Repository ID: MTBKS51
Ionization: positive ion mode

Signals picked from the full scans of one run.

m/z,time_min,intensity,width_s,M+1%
146.161,0.70,2.4e2,5,10
125.984,0.71,1.8e2,5,-
109.998,0.72,7.9e2,3,-
223.982,0.72,5.6e2,4,-
182.958,0.72,3.9e2,4,-
200.966,0.72,3.8e2,4,-
112.004,0.72,2.9e2,5,7
640.869,0.72,2.9e2,3,65
638.869,0.72,2.3e2,3,-
639.871,0.72,2.2e2,3,-
224.986,0.72,2.1e2,3,-
114.986,0.72,2.0e2,4,15
382.918,0.72,1.9e2,3,-
128.017,0.72,1.8e2,5,-
384.916,0.72,1.7e2,4,-
198.935,0.73,3.9e2,3,20
111.008,0.73,3.0e2,5,-
114.098,0.74,3.3e2,4,-
322.857,0.76,4.1e2,2,-
460.754,0.78,5.6e2,3,-
546.717,0.78,1.9e2,4,-
290.838,0.79,3.2e3,3,-
206.875,0.79,1.9e3,3,-
542.716,0.79,1.6e3,3,-
292.840,0.79,1.2e3,3,-
458.757,0.79,1.1e3,3,-
544.717,0.79,8.3e2,3,-
716.597,0.79,7.8e2,2,-
632.637,0.79,7.6e2,2,-
208.880,0.79,6.6e2,3,-
464.718,0.79,4.4e2,3,-
884.518,0.79,4.2e2,2,-
802.556,0.79,4.1e2,3,-
794.598,0.79,3.1e2,2,-
382.756,0.79,3.0e2,3,-
970.474,0.79,2.8e2,3,-
626.680,0.79,2.8e2,2,-
374.799,0.79,2.3e2,3,-
720.592,0.79,2.0e2,2,-
122.919,0.79,1.2e3,4,-
124.921,0.79,2.4e2,3,-
756.563,0.79,2.0e2,3,-
251.025,0.81,1.1e3,2,-
181.957,0.81,9.0e2,2,-
112.893,0.81,4.4e2,2,-
114.891,0.81,2.4e2,2,-
210.967,0.81,2.0e2,2,-
222.982,0.82,1.0e3,2,-
175.112,0.82,9.3e2,3,-
213.069,0.82,6.8e2,2,-
224.981,0.82,1.8e2,2,-
185.028,0.83,9.5e2,2,-
222.024,0.83,2.7e2,2,-
171.013,0.83,1.9e2,2,-
147.072,0.84,3.2e2,3,-
174.891,0.84,2.4e2,4,-
130.044,0.85,4.8e2,4,-
148.056,0.86,3.0e2,3,-
116.064,0.92,5.6e2,3,-
382.072,0.93,6.2e2,3,-
383.070,0.93,4.6e2,3,-
723.180,0.93,3.9e2,2,-
664.102,0.93,3.8e2,3,-
263.009,0.93,3.5e2,6,12
783.202,0.93,2.9e2,2,-
261.030,0.93,2.8e2,3,-
325.103,0.93,2.6e2,2,-
244.086,0.93,2.5e2,2,-
490.165,0.93,2.2e2,2,-
127.036,0.93,1.8e2,3,-
1065.291,0.93,1.8e2,2,-
441.089,0.93,1.7e2,3,-
309.085,1.16,1.9e2,7,-
308.071,1.47,1.9e3,5,-
309.088,1.47,5.0e2,8,-
310.081,1.47,2.9e2,8,-
179.044,1.48,3.3e2,7,9
118.029,1.64,2.9e2,8,8
332.990,1.65,1.7e2,12,-
332.124,1.83,6.3e2,3,19
307.072,1.89,1.8e2,4,31
132.098,1.98,2.2e2,3,-
121.061,2.00,2.2e2,4,11
132.098,2.06,2.2e2,3,11
691.093,2.22,1.7e2,6,-
294.092,2.24,2.3e3,4,15
667.136,2.24,2.2e3,4,28
132.038,2.24,1.8e3,4,-
374.047,2.24,7.0e2,4,17
747.095,2.24,5.3e2,4,31
1040.184,2.24,4.4e2,3,47
133.050,2.24,2.5e2,5,-
960.229,2.24,2.3e2,3,45
134.043,2.24,2.2e2,4,-
1120.137,2.24,1.9e2,4,44
1094.105,2.25,2.8e2,5,50
132.326,2.25,1.9e2,3,-
427.967,2.28,1.8e2,8,28
347.004,2.29,2.5e2,5,-
538.114,2.31,5.7e2,3,-
226.064,2.41,3.9e2,3,-
210.070,2.43,2.2e2,2,-
240.044,2.55,2.0e2,3,-
166.079,2.57,5.8e2,2,-
120.076,2.57,4.8e2,3,16
125.020,2.75,2.3e2,3,9
188.065,3.24,3.9e2,3,14
414.149,3.36,8.6e2,3,22
252.101,3.36,7.8e2,3,19
202.121,3.36,3.3e2,3,-
862.207,3.36,2.4e2,3,-
207.051,3.37,8.8e2,3,-
369.102,3.37,6.2e2,3,22
130.061,3.37,3.1e2,4,11
502.976,3.37,2.1e2,4,27
422.013,3.37,1.9e2,3,33
207.058,3.42,1.8e2,3,-
773.198,3.73,2.9e2,3,33
741.208,3.74,6.1e2,3,40
225.068,3.83,1.1e3,3,-
635.141,3.83,3.3e2,3,32
440.029,3.83,3.2e2,4,-
665.103,3.83,2.9e2,3,32
386.112,3.83,2.6e2,4,-
404.145,3.83,2.6e2,3,-
827.154,3.83,2.4e2,3,41
790.260,3.83,2.2e2,3,44
387.116,3.83,2.0e2,3,18
607.126,3.83,1.9e2,3,60
224.062,3.83,1.8e2,4,-
411.077,3.83,1.8e2,4,18
208.067,3.84,3.2e2,3,-
664.099,3.84,3.0e2,3,-
441.038,3.84,2.4e2,3,28
795.219,3.84,2.1e2,3,48
226.075,3.84,1.9e2,3,-
399.110,3.88,6.4e2,3,23
237.063,3.88,5.6e2,2,-
160.072,3.88,3.1e2,3,17
207.058,3.97,6.6e2,4,-
404.145,3.97,4.7e2,3,23
225.070,3.97,3.9e2,3,12
611.146,3.97,2.0e2,3,38
757.202,3.98,1.1e3,3,34
440.033,3.98,2.1e2,4,-
207.133,4.01,1.9e2,3,19
595.153,4.26,8.1e2,4,32
236.176,4.35,5.5e2,4,-
399.111,4.46,4.9e2,3,22
237.063,4.46,4.4e2,4,16
160.072,4.47,3.7e2,5,19
579.156,4.61,1.2e3,4,32
433.101,4.61,7.7e2,4,27
705.114,4.89,2.6e2,4,32
207.047,4.90,1.5e3,3,-
340.068,4.90,5.6e2,4,-
1075.145,4.90,5.3e2,3,53
208.067,4.90,4.9e2,5,-
341.076,4.90,3.1e2,4,22
1045.181,4.90,3.0e2,3,52
698.177,4.90,2.7e2,4,-
1415.220,4.90,2.5e2,4,64
1074.138,4.90,2.3e2,4,-
175.034,4.90,2.2e2,4,20
325.049,4.90,1.9e2,4,-
207.411,4.90,1.7e2,2,-
647.110,4.90,1.0e3,4,34
735.070,4.90,4.8e2,4,34
225.071,4.90,1.8e2,5,12
734.067,4.90,1.7e2,4,-
394.997,4.97,2.0e2,5,28
358.103,4.98,4.5e2,3,20
735.068,4.98,3.0e2,4,-
734.059,4.98,1.7e2,4,-
435.014,4.99,2.6e2,5,-
575.161,5.43,6.5e2,5,36
465.084,5.43,2.0e2,6,31
369.110,5.74,1.8e2,6,-
236.108,5.92,2.0e2,7,18
158.958,7.64,2.6e2,357,-
387.168,8.93,1.2e3,20,30
418.212,8.93,2.7e2,28,-
404.197,8.93,2.0e2,11,-
270.275,14.91,1.9e2,11,22
282.272,14.96,6.1e2,12,23
529.438,15.06,1.7e2,16,-
621.259,15.14,7.5e2,8,42
620.253,15.14,2.6e2,9,-
111.014,15.20,9.0e2,122,-
111.520,15.20,1.9e2,48,-
475.402,15.23,1.9e2,11,-
112.014,15.24,5.1e2,58,-
139.986,15.24,3.1e2,53,-
100.507,15.24,2.9e2,44,-
184.983,15.38,2.3e2,77,-
482.440,15.38,1.8e2,3,-
548.498,15.44,2.3e2,75,-
475.396,15.44,1.9e2,28,-
520.473,15.47,1.7e2,28,-
465.396,15.60,1.7e2,9,-
